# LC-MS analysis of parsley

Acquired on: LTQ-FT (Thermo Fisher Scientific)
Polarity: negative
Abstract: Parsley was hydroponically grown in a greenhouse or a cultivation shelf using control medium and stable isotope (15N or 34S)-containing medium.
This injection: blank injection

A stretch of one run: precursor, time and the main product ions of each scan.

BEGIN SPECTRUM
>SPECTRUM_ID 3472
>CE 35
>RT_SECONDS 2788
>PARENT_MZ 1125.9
# mz;I
1125.8;100.0
END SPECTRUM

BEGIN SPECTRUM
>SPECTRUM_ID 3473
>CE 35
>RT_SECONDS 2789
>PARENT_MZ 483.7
# mz;I
466.1;100.0
464.8;96.8
451.6;68.1
463.9;58.9
437.3;44.2
438.1;38.9
362.2;34.2
440.0;33.7
439.1;30.2
475.7;29.4
END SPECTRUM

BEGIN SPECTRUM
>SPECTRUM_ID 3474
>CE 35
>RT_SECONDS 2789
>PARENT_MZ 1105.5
# mz;I
1086.1;100.0
1083.2;76.9
977.2;60.7
1045.8;30.7
843.8;14.3
END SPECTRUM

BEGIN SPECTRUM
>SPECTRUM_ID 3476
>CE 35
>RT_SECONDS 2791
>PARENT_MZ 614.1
# mz;I
567.7;100.0
605.8;53.4
596.1;35.6
481.2;33.4
595.5;32.1
569.2;31.6
570.2;24.1
540.0;20.5
575.2;18.9
563.7;12.9
END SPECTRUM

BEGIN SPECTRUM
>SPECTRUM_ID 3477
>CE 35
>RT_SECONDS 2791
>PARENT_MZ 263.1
# mz;I
245.2;100.0
219.0;28.8
185.1;9.2
227.3;4.6
201.2;3.8
END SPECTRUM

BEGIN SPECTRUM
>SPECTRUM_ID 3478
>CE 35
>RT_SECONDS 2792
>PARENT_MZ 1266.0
# mz;I
1106.0;100.0
1085.3;77.1
1218.3;41.0
1266.3;14.9
1173.9;8.0
END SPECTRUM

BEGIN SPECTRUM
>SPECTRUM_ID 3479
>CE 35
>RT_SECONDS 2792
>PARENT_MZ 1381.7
# mz;I
1235.2;100.0
1322.9;41.7
1309.6;25.8
END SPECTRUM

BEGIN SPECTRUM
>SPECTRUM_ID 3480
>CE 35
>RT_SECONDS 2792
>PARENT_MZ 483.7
# mz;I
438.1;100.0
437.2;94.8
465.2;66.7
448.3;59.1
458.4;52.1
396.2;49.8
419.4;40.7
446.2;25.4
474.4;22.4
465.9;22.3
END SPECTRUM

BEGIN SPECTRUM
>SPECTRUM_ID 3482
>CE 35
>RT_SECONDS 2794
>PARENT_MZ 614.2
# mz;I
583.8;100.0
555.7;86.6
578.1;84.3
596.2;79.1
546.6;62.1
567.8;55.1
357.4;52.0
591.7;49.9
570.2;49.2
604.9;36.2
END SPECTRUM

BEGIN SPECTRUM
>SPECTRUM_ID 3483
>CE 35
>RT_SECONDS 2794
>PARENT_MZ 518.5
# mz;I
500.4;100.0
472.4;40.9
475.0;32.8
501.0;31.5
450.2;29.0
509.4;24.8
494.9;24.3
473.5;20.8
498.3;15.6
430.2;13.3
END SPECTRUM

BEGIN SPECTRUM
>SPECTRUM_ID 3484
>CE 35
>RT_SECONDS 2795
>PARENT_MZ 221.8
# mz;I
203.8;100.0
203.1;59.3
177.9;13.1
177.2;5.6
204.8;5.5
206.0;5.2
148.1;4.7
222.0;4.6
185.6;4.4
154.2;3.7
END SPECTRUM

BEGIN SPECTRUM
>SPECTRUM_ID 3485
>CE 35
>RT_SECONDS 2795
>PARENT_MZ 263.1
# mz;I
245.1;100.0
219.1;51.8
227.1;15.8
201.1;15.1
217.1;6.4
185.3;6.1
246.0;5.2
151.1;5.2
93.0;3.0
175.0;3.0
END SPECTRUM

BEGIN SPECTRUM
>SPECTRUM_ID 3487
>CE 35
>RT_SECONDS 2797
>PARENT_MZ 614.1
# mz;I
528.9;100.0
569.8;95.6
595.7;89.7
571.0;87.1
613.9;73.4
572.6;68.1
568.1;68.0
546.1;62.1
496.2;49.0
552.0;45.7
END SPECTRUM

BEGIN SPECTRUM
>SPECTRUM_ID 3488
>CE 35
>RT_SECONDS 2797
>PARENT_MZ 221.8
# mz;I
203.9;100.0
203.2;84.6
222.0;18.6
205.0;5.7
176.2;4.9
201.8;4.0
END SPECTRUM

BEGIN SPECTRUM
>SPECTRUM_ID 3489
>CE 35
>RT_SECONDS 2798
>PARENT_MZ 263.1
# mz;I
245.0;100.0
219.1;26.5
201.2;10.1
227.2;10.0
END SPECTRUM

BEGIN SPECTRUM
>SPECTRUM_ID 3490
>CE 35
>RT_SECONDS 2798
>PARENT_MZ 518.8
# mz;I
473.4;100.0
475.1;98.2
495.4;86.5
312.0;82.2
461.0;80.5
493.0;52.0
483.1;44.1
446.5;38.1
456.3;37.5
388.2;36.6
END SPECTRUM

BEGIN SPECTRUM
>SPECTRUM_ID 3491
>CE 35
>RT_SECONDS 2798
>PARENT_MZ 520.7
# mz;I
502.6;100.0
484.3;34.2
473.8;33.6
476.1;28.1
475.1;26.8
503.3;25.6
446.4;19.1
431.0;16.5
498.0;15.7
521.0;12.6
END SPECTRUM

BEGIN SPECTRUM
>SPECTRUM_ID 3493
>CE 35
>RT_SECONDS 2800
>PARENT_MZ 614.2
# mz;I
596.1;100.0
578.5;67.2
604.9;50.3
529.9;42.0
596.9;33.3
570.0;28.4
594.8;26.1
554.5;22.2
348.1;13.5
529.1;10.7
END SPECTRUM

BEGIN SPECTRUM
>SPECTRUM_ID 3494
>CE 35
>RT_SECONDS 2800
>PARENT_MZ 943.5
# mz;I
925.8;100.0
943.8;61.8
879.0;52.3
938.7;26.9
780.7;22.8
925.1;13.0
END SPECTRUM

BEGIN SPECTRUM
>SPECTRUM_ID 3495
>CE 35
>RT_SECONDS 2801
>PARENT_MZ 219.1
# mz;I
201.1;100.0
201.9;12.0
203.0;3.3
END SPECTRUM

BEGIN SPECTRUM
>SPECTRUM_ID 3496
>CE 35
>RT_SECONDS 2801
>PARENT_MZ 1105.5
# mz;I
1074.6;100.0
1043.2;88.2
1090.8;16.8
END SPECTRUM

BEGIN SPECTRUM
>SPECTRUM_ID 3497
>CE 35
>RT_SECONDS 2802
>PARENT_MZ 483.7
# mz;I
465.3;100.0
466.0;94.9
437.4;93.3
438.2;54.7
448.3;39.5
474.2;39.1
474.8;36.1
455.4;30.9
388.5;27.7
410.8;26.3
END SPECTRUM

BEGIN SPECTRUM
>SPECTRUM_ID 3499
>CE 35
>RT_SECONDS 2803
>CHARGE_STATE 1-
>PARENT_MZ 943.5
# mz;I
925.6;100.0
857.7;70.4
887.1;67.1
861.5;64.2
867.3;62.5
919.2;21.4
894.4;15.9
END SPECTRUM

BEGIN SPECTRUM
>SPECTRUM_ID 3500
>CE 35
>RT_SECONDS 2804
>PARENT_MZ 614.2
# mz;I
596.7;100.0
579.0;96.6
588.9;79.2
473.9;64.2
578.2;62.7
576.3;53.3
568.1;51.6
595.9;44.4
545.8;43.1
607.3;32.3
END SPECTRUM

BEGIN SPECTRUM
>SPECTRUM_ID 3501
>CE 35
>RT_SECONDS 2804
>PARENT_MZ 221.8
# mz;I
203.9;100.0
203.2;45.8
178.0;30.8
221.9;9.2
177.0;4.5
126.0;3.4
END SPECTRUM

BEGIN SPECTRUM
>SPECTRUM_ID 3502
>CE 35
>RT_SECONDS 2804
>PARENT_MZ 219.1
# mz;I
201.1;100.0
201.8;7.3
END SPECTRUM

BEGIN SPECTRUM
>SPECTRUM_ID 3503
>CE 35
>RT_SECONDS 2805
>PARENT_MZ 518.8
# mz;I
500.5;100.0
365.5;48.1
451.2;43.7
473.0;40.9
418.8;32.5
476.9;31.6
474.0;30.8
430.0;25.6
474.6;24.9
404.6;22.8
END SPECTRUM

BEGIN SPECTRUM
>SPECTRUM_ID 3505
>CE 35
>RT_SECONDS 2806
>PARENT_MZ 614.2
# mz;I
595.5;100.0
528.8;55.7
551.2;33.4
596.7;26.6
597.5;26.2
590.7;24.7
523.9;18.0
571.0;16.2
604.9;14.6
568.8;12.8
END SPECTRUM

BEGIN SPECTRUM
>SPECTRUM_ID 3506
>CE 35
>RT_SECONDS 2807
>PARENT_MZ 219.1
# mz;I
201.1;100.0
201.9;6.6
END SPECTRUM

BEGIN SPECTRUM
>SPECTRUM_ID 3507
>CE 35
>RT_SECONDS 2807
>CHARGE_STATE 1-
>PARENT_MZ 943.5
# mz;I
933.1;100.0
925.7;67.8
916.3;28.0
897.1;20.9
832.9;8.3
END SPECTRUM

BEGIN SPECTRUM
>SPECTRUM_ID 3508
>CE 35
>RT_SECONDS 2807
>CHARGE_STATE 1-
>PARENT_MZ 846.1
# mz;I
686.5;100.0
808.2;88.1
844.5;76.0
781.8;74.4
802.4;68.6
822.7;56.8
711.3;47.9
780.5;37.5
827.9;34.5
786.1;33.1
END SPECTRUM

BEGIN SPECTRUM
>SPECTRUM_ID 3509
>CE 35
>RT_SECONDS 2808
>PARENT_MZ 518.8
# mz;I
472.8;100.0
491.0;87.1
473.7;54.3
500.6;35.1
483.1;23.5
371.3;16.3
248.9;14.6
456.9;13.3
179.2;11.4
202.8;11.0
END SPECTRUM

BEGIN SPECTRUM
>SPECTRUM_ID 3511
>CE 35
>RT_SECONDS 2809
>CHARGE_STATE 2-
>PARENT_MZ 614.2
# mz;I
595.7;100.0
591.9;72.9
299.1;28.7
579.1;24.9
523.5;23.5
567.2;22.7
635.6;17.0
568.7;14.3
546.0;12.3
604.1;12.0
END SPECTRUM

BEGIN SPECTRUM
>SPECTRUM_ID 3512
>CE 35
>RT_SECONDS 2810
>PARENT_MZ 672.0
# mz;I
653.8;100.0
626.1;81.8
575.5;36.8
623.9;36.3
636.1;31.9
617.8;21.1
414.9;16.6
609.1;16.5
663.0;15.4
573.9;4.8
END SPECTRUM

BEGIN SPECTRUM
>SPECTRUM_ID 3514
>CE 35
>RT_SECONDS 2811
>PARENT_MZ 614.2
# mz;I
597.0;100.0
586.7;68.1
606.1;58.6
510.3;48.1
570.2;32.5
568.0;31.9
599.0;31.5
465.2;29.7
503.3;27.5
485.6;25.0
END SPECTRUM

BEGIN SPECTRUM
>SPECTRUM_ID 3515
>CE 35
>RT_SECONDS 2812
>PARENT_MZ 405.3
# mz;I
359.2;100.0
341.3;24.5
387.1;14.9
360.5;11.1
320.5;8.5
369.2;7.3
387.7;7.2
309.1;6.8
370.0;6.8
361.5;6.7
END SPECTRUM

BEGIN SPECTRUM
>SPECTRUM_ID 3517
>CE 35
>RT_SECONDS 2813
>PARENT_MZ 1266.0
# mz;I
1106.1;100.0
1245.4;85.9
1120.5;33.0
1107.0;17.7
1266.3;8.7
1180.6;7.3
END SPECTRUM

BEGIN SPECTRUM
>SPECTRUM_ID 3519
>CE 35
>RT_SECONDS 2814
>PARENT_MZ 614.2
# mz;I
595.8;100.0
585.1;80.2
568.0;61.1
557.0;40.3
530.4;20.7
597.2;15.5
614.0;15.3
506.5;15.0
570.8;14.6
523.9;14.0
END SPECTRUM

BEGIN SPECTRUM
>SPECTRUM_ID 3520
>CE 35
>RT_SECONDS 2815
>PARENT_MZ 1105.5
# mz;I
1086.1;100.0
874.4;79.8
1087.7;31.3
1098.4;17.2
END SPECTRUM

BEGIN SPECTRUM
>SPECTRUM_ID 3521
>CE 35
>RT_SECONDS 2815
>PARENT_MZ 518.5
# mz;I
471.9;100.0
509.4;64.1
500.4;54.0
483.6;34.5
489.1;16.3
481.9;11.8
498.0;11.2
474.8;8.6
437.0;6.9
449.8;6.1
END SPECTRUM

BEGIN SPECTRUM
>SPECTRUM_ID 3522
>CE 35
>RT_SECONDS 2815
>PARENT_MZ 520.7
# mz;I
503.4;100.0
474.7;71.5
502.4;69.9
452.5;60.4
483.0;34.1
458.8;31.3
492.9;28.0
314.1;25.9
453.2;23.9
484.2;19.8
END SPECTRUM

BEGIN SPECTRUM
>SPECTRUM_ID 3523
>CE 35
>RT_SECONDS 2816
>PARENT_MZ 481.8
# mz;I
463.8;100.0
436.1;96.0
437.4;79.0
463.1;58.1
277.1;52.1
375.4;44.0
427.0;39.8
472.0;34.3
434.9;34.3
299.1;26.3
END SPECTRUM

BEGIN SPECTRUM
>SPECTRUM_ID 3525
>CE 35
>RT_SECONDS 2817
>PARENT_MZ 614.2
# mz;I
529.0;100.0
604.7;65.6
596.0;59.0
568.0;53.6
597.0;45.6
539.0;39.5
276.0;37.0
404.1;25.0
546.1;18.1
524.9;17.9
END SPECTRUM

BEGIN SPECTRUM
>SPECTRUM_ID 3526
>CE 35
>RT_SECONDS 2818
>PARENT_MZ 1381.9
# mz;I
1382.0;100.0
END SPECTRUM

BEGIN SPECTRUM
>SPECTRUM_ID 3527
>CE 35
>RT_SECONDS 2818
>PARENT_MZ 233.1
# mz;I
215.2;100.0
189.1;5.7
217.2;3.9
END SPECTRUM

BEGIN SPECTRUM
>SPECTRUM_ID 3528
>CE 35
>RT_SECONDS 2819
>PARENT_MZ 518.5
# mz;I
370.0;100.0
472.9;87.3
494.9;67.7
500.1;66.0
424.2;63.4
474.1;63.0
490.8;61.3
464.8;58.1
372.4;55.0
450.2;49.2
END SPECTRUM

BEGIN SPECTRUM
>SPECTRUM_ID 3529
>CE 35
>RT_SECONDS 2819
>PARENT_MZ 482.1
# mz;I
464.0;100.0
435.8;54.0
472.8;49.8
397.6;37.0
444.0;31.6
413.8;22.9
386.1;19.8
462.5;18.8
437.0;16.3
455.0;16.1
END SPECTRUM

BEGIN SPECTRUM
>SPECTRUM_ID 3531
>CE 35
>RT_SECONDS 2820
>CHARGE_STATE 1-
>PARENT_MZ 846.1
# mz;I
800.0;100.0
837.0;72.1
813.9;34.5
730.4;24.5
785.3;23.6
804.5;17.0
782.8;16.0
809.6;12.1
827.6;10.5
805.9;7.1
END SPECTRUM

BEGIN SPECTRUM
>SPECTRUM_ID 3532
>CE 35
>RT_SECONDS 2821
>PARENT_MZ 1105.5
# mz;I
1086.2;100.0
876.0;57.7
END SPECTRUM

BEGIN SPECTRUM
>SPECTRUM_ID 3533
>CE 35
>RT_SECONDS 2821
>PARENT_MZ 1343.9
# mz;I
1315.7;100.0
1246.5;64.6
1316.8;64.1
END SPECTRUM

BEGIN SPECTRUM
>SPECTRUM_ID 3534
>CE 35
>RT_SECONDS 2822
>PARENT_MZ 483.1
# mz;I
437.1;100.0
474.4;68.6
465.3;60.6
475.0;52.7
454.0;38.4
477.0;31.4
460.6;28.8
265.3;27.3
387.5;24.5
464.6;23.4
END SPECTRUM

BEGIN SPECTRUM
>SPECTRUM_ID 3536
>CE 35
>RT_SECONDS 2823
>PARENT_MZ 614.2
# mz;I
568.1;100.0
576.8;91.2
594.6;63.5
546.1;61.9
596.2;59.7
604.0;48.9
545.5;47.5
555.2;40.0
569.0;38.1
578.0;37.4
END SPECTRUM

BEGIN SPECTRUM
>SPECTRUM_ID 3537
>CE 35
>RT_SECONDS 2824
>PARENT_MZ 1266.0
# mz;I
1106.3;100.0
1211.6;20.5
1229.4;18.4
1137.8;15.6
1246.4;12.5
1005.9;12.0
END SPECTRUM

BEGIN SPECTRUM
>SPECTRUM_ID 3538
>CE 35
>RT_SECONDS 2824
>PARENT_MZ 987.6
# mz;I
968.6;100.0
969.8;26.2
END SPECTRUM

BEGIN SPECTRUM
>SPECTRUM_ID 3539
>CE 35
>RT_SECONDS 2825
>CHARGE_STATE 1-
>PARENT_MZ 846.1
# mz;I
787.5;100.0
829.0;98.8
782.3;75.7
829.8;62.4
780.0;33.6
741.4;25.7
825.5;21.9
808.2;21.8
827.9;10.7
778.4;5.1
END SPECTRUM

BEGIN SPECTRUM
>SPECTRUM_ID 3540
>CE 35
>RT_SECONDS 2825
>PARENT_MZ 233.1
# mz;I
215.1;100.0
189.0;5.0
233.2;3.7
END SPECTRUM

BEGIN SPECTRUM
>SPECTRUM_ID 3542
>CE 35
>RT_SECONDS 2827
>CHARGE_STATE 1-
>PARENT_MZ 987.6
# mz;I
964.4;100.0
987.6;60.9
946.6;51.0
969.1;44.8
973.2;25.5
949.2;9.5
913.1;8.8
897.0;8.6
END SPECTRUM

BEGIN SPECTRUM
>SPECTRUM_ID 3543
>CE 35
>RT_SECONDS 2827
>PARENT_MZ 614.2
# mz;I
596.0;100.0
573.4;56.9
567.9;44.5
593.9;44.5
550.0;29.5
545.8;28.1
569.0;26.7
590.9;25.2
466.2;23.8
597.1;23.4
END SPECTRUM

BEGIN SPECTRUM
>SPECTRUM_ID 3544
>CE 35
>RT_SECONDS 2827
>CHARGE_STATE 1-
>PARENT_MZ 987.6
# mz;I
969.7;100.0
943.4;81.5
913.7;39.6
934.0;35.4
926.1;25.0
891.8;18.8
END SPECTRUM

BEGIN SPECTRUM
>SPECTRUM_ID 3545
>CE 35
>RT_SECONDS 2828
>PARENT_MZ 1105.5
# mz;I
1008.7;100.0
1085.9;70.5
1059.2;31.6
END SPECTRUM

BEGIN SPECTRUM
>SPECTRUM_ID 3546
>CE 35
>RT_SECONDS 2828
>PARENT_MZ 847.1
# mz;I
828.6;100.0
791.2;67.2
778.8;65.8
754.5;51.7
815.7;49.0
846.7;47.2
739.9;40.1
844.0;38.0
END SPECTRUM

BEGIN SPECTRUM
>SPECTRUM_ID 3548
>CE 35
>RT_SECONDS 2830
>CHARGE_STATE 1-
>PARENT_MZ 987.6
# mz;I
987.7;100.0
965.8;68.0
968.7;27.5
863.8;26.1
937.2;15.3
949.3;7.3
END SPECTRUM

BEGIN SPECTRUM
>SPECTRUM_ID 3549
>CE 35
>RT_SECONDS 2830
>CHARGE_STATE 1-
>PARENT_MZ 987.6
# mz;I
957.7;100.0
901.8;12.2
944.5;6.8
END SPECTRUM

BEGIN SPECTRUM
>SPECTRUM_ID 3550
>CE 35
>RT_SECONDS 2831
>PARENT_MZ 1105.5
# mz;I
971.5;100.0
1087.5;59.6
1086.2;31.2
1103.6;19.7
END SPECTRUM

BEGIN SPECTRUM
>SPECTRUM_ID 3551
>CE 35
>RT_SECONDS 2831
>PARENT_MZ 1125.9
# mz;I
1084.9;100.0
1019.3;47.8
1105.3;45.4
END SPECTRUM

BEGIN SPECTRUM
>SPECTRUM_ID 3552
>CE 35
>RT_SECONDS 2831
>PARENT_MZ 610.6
# mz;I
564.1;100.0
592.2;84.9
525.9;55.9
542.8;55.2
527.0;52.2
564.8;47.2
432.2;43.8
545.5;36.5
575.0;34.2
581.2;32.4
END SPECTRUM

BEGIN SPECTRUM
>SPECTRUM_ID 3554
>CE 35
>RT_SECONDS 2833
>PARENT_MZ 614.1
# mz;I
596.8;100.0
549.8;73.8
569.0;72.5
592.6;60.4
569.8;48.8
567.3;41.5
489.4;36.7
613.9;30.0
396.4;27.7
605.1;26.8
END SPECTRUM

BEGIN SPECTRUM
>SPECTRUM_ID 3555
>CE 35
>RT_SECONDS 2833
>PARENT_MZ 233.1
# mz;I
215.2;100.0
188.9;5.7
217.2;4.3
233.2;3.6
END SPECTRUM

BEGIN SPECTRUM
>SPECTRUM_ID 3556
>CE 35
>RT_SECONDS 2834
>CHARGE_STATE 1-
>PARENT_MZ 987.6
# mz;I
973.6;100.0
872.8;56.9
450.7;49.0
983.9;32.5
971.5;12.8
END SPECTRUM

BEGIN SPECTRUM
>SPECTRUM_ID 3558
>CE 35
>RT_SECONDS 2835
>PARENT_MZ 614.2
# mz;I
547.1;100.0
596.1;95.4
597.2;86.9
604.4;75.9
465.1;62.7
577.5;54.6
568.1;40.4
605.3;39.8
446.2;37.6
518.8;36.9
END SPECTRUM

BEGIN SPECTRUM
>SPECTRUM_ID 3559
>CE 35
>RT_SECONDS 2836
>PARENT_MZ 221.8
# mz;I
203.8;100.0
203.1;49.4
178.1;11.8
221.7;7.7
205.2;6.8
179.0;6.5
125.9;3.2
END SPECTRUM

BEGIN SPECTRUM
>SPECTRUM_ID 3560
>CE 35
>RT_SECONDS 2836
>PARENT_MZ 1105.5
# mz;I
1096.6;100.0
1087.7;84.7
1085.9;70.8
794.0;27.2
1030.8;26.1
1064.4;19.5
1025.4;18.9
644.7;14.5
1053.1;10.1
744.2;7.1
END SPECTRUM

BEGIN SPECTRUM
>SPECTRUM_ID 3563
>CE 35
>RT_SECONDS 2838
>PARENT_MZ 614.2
# mz;I
596.4;100.0
507.6;48.5
427.1;30.7
567.8;26.0
570.9;25.3
539.8;20.1
579.1;19.0
548.4;16.4
546.8;15.7
595.1;11.0
END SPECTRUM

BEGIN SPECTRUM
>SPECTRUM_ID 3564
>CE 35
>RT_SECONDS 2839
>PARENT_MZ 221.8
# mz;I
203.3;100.0
204.0;95.8
177.9;13.9
177.1;9.9
205.1;9.6
221.8;9.2
205.8;7.6
201.2;7.2
191.1;4.3
END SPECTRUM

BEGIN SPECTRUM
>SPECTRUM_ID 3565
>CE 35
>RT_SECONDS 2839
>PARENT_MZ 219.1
# mz;I
201.1;100.0
201.8;7.2
END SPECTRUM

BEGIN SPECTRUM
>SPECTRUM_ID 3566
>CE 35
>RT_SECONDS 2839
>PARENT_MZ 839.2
# mz;I
817.7;100.0
817.0;67.3
802.8;50.9
803.9;47.1
609.4;30.2
820.4;29.4
567.7;23.3
740.9;22.6
792.7;17.3
821.5;10.8
END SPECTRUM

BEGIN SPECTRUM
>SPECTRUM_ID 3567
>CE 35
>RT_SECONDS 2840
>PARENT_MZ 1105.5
# mz;I
1069.3;100.0
1105.5;55.4
1086.5;28.2
END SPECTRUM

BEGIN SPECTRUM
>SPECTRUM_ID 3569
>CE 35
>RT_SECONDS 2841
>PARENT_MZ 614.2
# mz;I
596.0;100.0
567.9;81.5
569.6;60.5
500.9;47.9
597.0;43.6
577.9;37.1
547.1;29.2
549.7;28.3
546.0;26.7
541.4;25.3
END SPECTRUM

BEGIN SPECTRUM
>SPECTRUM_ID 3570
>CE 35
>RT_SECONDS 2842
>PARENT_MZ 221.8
# mz;I
203.2;100.0
203.9;99.5
194.3;13.3
222.1;11.6
177.2;8.3
205.1;5.9
201.9;3.7
END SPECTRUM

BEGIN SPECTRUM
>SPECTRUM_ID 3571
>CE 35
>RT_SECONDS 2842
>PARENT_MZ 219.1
# mz;I
201.1;100.0
202.0;5.3
END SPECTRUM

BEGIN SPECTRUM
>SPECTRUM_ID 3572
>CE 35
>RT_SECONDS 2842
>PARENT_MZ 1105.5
# mz;I
1086.0;100.0
1086.8;74.5
1061.4;68.5
END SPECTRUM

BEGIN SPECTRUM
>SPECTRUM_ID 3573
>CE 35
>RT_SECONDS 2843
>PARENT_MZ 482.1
# mz;I
464.0;100.0
435.8;62.8
436.6;53.8
386.2;34.4
458.4;31.7
385.2;26.5
454.1;26.3
438.5;22.3
464.9;22.3
439.4;19.1
END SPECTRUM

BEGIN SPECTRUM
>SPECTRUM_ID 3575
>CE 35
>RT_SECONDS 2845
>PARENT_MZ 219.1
# mz;I
201.1;100.0
201.9;8.6
203.1;3.2
END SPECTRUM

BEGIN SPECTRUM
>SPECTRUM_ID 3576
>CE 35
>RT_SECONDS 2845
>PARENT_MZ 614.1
# mz;I
567.7;100.0
595.9;99.4
385.2;64.2
591.1;52.2
518.0;38.5
570.1;34.4
498.9;31.1
597.0;24.9
506.3;24.2
558.3;24.2
END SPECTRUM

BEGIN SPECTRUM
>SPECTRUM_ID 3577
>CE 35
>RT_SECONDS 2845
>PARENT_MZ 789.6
# mz;I
743.0;100.0
783.4;54.2
660.1;38.5
703.1;38.5
715.4;36.4
717.0;35.6
771.1;30.9
770.2;30.4
731.2;29.6
771.9;26.1
END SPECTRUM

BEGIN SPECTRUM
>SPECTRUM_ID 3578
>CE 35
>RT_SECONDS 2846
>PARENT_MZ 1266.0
# mz;I
1105.9;100.0
1227.7;40.6
1266.1;25.3
1205.0;24.4
END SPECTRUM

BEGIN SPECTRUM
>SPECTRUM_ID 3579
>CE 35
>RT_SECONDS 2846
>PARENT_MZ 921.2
# mz;I
876.3;100.0
903.3;59.3
447.3;42.5
407.3;14.7
END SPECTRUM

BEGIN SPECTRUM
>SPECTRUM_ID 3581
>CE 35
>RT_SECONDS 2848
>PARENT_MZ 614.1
# mz;I
319.1;100.0
592.8;97.4
570.6;90.0
605.0;67.1
598.8;66.0
542.4;64.8
491.6;63.5
596.0;59.6
550.1;49.6
541.4;41.9
END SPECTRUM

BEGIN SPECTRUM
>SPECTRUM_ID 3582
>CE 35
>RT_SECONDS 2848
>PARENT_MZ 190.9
# mz;I
146.9;100.0
END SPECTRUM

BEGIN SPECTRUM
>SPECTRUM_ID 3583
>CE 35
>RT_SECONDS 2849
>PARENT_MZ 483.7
# mz;I
466.0;100.0
337.0;99.7
460.3;98.9
465.1;97.7
438.1;77.1
437.1;74.9
421.9;72.0
439.0;63.9
395.2;46.8
297.2;46.3
END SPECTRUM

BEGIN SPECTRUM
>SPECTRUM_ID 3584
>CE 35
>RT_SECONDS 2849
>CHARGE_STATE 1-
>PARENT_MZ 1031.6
# mz;I
947.9;100.0
905.9;77.7
1031.6;54.0
END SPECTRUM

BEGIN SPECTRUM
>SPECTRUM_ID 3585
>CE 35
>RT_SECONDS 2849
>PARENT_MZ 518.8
# mz;I
495.3;100.0
473.0;84.7
500.9;78.4
482.4;65.9
446.1;61.5
519.0;31.6
422.2;27.4
391.9;27.2
329.5;21.8
431.3;21.5
END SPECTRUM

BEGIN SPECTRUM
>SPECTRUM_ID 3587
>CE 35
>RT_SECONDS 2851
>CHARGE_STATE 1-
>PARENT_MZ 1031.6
# mz;I
987.9;100.0
1013.5;59.1
1014.6;25.6
894.0;22.2
1016.9;13.3
END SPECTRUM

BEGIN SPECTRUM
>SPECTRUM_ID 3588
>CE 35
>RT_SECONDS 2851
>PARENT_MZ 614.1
# mz;I
567.9;100.0
596.0;50.8
577.8;42.3
595.4;29.7
513.0;26.0
558.8;24.2
514.5;23.9
523.9;20.5
569.5;19.6
378.3;17.0
END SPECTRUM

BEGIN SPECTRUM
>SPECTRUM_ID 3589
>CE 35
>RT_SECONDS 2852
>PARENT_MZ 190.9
# mz;I
146.9;100.0
173.1;3.9
END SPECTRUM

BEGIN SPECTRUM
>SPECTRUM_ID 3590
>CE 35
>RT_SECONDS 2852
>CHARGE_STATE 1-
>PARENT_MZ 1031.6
# mz;I
974.7;100.0
964.1;52.0
805.8;24.1
966.9;22.7
END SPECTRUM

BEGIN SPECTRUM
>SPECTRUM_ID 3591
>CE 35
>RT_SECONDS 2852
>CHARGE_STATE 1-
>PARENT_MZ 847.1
# mz;I
815.1;100.0
798.0;69.0
732.7;35.0
779.7;24.4
813.8;21.1
617.0;19.0
788.9;17.5
823.8;14.9
837.5;14.9
616.4;12.7
END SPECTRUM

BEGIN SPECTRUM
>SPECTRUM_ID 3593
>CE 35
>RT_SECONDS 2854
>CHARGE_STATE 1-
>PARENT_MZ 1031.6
# mz;I
985.1;100.0
1005.4;67.5
973.8;32.1
885.9;13.8
END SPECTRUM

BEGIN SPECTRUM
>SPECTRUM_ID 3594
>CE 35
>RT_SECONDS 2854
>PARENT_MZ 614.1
# mz;I
578.8;100.0
545.8;84.2
590.8;81.5
570.4;76.9
596.0;53.0
569.4;48.7
567.7;46.9
468.1;28.0
550.7;26.2
554.3;23.5
END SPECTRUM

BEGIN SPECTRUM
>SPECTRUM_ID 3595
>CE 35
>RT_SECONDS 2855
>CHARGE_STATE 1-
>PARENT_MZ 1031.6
# mz;I
905.2;100.0
1000.0;99.3
1014.0;86.7
967.9;50.6
END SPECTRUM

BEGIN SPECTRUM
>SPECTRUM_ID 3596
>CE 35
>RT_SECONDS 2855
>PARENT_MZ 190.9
# mz;I
146.9;100.0
END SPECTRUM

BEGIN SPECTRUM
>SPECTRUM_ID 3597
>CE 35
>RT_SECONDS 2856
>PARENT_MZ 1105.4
# mz;I
1085.9;100.0
1021.1;89.8
844.3;38.9
1077.0;23.8
1098.4;18.9
1071.3;17.8
894.3;15.8
1061.9;13.2
END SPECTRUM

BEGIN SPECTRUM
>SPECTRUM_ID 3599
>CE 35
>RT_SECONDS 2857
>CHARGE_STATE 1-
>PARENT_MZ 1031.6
# mz;I
983.1;100.0
1014.1;83.7
END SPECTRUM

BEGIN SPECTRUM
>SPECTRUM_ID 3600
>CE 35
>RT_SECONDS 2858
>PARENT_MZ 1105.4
# mz;I
1069.5;100.0
1060.7;88.4
624.1;70.2
1096.6;63.7
1061.8;17.0
END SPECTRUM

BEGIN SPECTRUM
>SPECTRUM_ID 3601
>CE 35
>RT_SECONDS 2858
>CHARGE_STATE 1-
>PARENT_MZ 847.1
# mz;I
825.5;100.0
675.3;96.2
837.7;81.3
733.0;65.9
768.5;59.2
734.5;55.6
829.2;36.3
810.9;32.1
829.8;19.6
END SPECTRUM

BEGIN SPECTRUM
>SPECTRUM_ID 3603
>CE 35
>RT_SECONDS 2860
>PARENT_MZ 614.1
# mz;I
568.0;100.0
530.8;84.6
605.4;48.0
567.0;30.7
519.2;25.5
581.8;20.2
596.0;19.7
540.0;17.6
596.7;16.7
467.7;14.0
END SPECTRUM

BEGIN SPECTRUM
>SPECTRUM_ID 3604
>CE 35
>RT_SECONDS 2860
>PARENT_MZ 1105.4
# mz;I
1086.2;100.0
894.2;20.5
1016.7;13.3
END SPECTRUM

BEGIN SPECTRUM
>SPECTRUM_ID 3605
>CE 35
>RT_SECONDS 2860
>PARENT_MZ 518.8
# mz;I
501.3;100.0
500.5;78.1
482.2;74.3
501.9;57.9
472.2;37.5
393.1;33.4
473.2;30.4
401.5;22.1
518.9;18.9
447.4;17.3
END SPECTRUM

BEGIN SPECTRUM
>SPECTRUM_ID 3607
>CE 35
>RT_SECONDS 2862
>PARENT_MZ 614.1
# mz;I
605.3;100.0
597.2;85.1
560.8;47.3
613.9;46.8
592.4;46.6
290.3;37.7
546.2;33.8
596.0;33.1
570.8;29.0
590.6;22.7
END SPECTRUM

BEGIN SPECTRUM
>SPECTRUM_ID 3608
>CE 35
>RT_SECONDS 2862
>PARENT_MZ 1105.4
# mz;I
1085.9;100.0
1043.6;66.6
1086.6;26.1
END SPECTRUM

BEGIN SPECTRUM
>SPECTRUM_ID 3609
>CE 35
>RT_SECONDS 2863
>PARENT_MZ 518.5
# mz;I
500.4;100.0
450.0;94.5
472.2;92.4
262.3;84.7
473.1;61.4
483.3;56.1
482.3;53.5
486.2;49.3
499.5;48.3
318.1;35.8
END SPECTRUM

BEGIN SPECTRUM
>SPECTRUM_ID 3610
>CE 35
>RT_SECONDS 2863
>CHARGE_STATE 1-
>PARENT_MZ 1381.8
# mz;I
1345.4;100.0
END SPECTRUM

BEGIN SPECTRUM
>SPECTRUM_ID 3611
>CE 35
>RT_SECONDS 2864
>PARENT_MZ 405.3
# mz;I
359.4;100.0
341.4;35.1
387.1;27.2
361.1;9.6
309.3;7.3
370.0;5.0
390.7;3.9
155.1;3.6
377.8;3.6
149.0;3.5
END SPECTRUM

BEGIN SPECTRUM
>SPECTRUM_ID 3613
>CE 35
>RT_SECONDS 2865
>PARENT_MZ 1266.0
# mz;I
1106.2;100.0
1226.0;70.7
1247.4;21.1
1152.8;12.0
469.9;7.4
END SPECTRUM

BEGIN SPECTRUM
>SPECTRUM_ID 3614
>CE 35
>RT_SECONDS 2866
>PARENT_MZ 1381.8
# mz;I
1381.5;100.0
END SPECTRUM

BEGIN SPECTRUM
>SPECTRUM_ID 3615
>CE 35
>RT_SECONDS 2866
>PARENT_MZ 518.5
# mz;I
504.1;100.0
482.3;90.5
518.9;81.3
499.8;77.0
481.7;69.9
442.3;69.0
446.2;63.2
450.1;55.7
472.2;54.0
375.9;47.6
END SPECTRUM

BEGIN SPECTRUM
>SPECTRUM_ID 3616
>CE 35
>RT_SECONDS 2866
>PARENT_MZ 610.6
# mz;I
592.3;100.0
593.2;83.3
586.6;72.4
564.7;56.3
581.0;48.2
561.9;44.4
601.8;43.6
587.8;41.7
563.9;37.8
610.8;36.5
END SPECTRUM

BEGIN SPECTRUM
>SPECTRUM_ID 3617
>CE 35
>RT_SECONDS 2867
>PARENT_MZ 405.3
# mz;I
359.3;100.0
341.5;15.5
370.2;10.0
245.5;9.3
387.2;8.7
396.5;7.0
387.9;6.9
249.1;6.6
383.2;6.3
337.0;6.3
END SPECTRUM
